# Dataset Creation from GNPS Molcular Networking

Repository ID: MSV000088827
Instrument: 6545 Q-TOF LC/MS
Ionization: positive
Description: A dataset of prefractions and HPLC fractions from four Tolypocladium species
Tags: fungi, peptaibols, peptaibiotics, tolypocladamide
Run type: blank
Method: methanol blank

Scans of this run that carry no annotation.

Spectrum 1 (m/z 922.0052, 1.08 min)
mz: [922.006, 875.507, 847.042, 566.939]
h: [100, 11, 3, 2]

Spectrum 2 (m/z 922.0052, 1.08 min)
mz: [922.009, 790.986, 789.984, 770.976, 678.972, 677.977, 657.958, 565.947, 544.939, 543.959, 453.947, 447.741, 349.941, 342.917, 321.930, 229.923, 227.931, 225.933, 116.029, 108.025]
h: [100, 19, 49, 3, 12, 45, 8, 10, 2, 8, 26, 13, 2, 18, 28, 16, 7, 15, 3, 15]

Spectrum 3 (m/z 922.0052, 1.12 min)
mz: [922.009, 790.998, 789.990, 747.699, 682.962, 679.950, 678.974, 677.978, 669.202, 566.956, 565.964, 501.938, 413.934, 411.942, 320.919, 291.932, 276.917, 239.949, 93.014]
h: [100, 2, 31, 12, 3, 1, 24, 27, 2, 4, 10, 9, 2, 4, 9, 16, 3, 7, 25]

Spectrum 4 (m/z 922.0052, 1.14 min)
mz: [922.007, 881.551, 789.984, 620.846, 566.957, 433.938, 433.214, 339.933]
h: [100, 6, 5, 6, 10, 2, 2, 8]

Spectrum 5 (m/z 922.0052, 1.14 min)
mz: [922.009, 902.005, 808.998, 790.985, 790.062, 789.982, 678.954, 677.973, 675.980, 659.977, 566.955, 546.947, 521.956, 453.947, 433.930, 362.925, 354.951, 348.975, 320.914, 319.938, 232.923, 90.015]
h: [100, 20, 19, 33, 8, 69, 19, 86, 33, 28, 31, 13, 16, 29, 11, 24, 28, 46, 13, 8, 32, 65]

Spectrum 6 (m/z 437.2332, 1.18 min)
mz: [437.237, 355.189, 350.377, 236.915]
h: [100, 3, 10, 23]

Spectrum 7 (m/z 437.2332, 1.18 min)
mz: [437.237, 376.873, 301.152, 257.850, 213.864, 163.060, 152.095]
h: [81, 3, 42, 36, 34, 51, 100]

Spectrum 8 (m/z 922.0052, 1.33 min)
mz: [922.008, 807.979, 790.995, 790.121, 789.982, 709.422, 678.954, 677.967, 565.963, 561.968, 473.960, 453.950, 433.945, 431.950, 381.948, 321.940, 317.932, 257.948, 227.999, 197.950, 185.946, 65.019]
h: [100, 5, 19, 4, 21, 3, 6, 3, 17, 9, 9, 25, 16, 9, 8, 5, 7, 8, 12, 6, 11, 6]

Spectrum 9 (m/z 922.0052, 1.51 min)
mz: [922.007, 677.977, 229.921, 227.926, 177.985, 114.987]
h: [100, 12, 6, 10, 5, 16]

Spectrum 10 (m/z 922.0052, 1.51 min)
mz: [922.007, 828.315, 817.400, 791.984, 790.990, 789.995, 698.958, 678.963, 677.987, 677.958, 675.971, 545.955, 453.947, 433.935, 342.914, 339.933, 322.099, 299.927, 233.935, 229.919, 228.908, 227.925]
h: [100, 8, 3, 7, 30, 20, 9, 2, 12, 10, 9, 6, 25, 6, 12, 10, 3, 14, 5, 18, 3, 5]

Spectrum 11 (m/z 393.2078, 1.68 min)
mz: [393.203, 275.133, 272.891, 169.104, 143.084]
h: [100, 13, 45, 32, 80]

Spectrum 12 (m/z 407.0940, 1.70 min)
mz: [407.093, 327.137, 296.808, 250.081]
h: [100, 28, 16, 11]
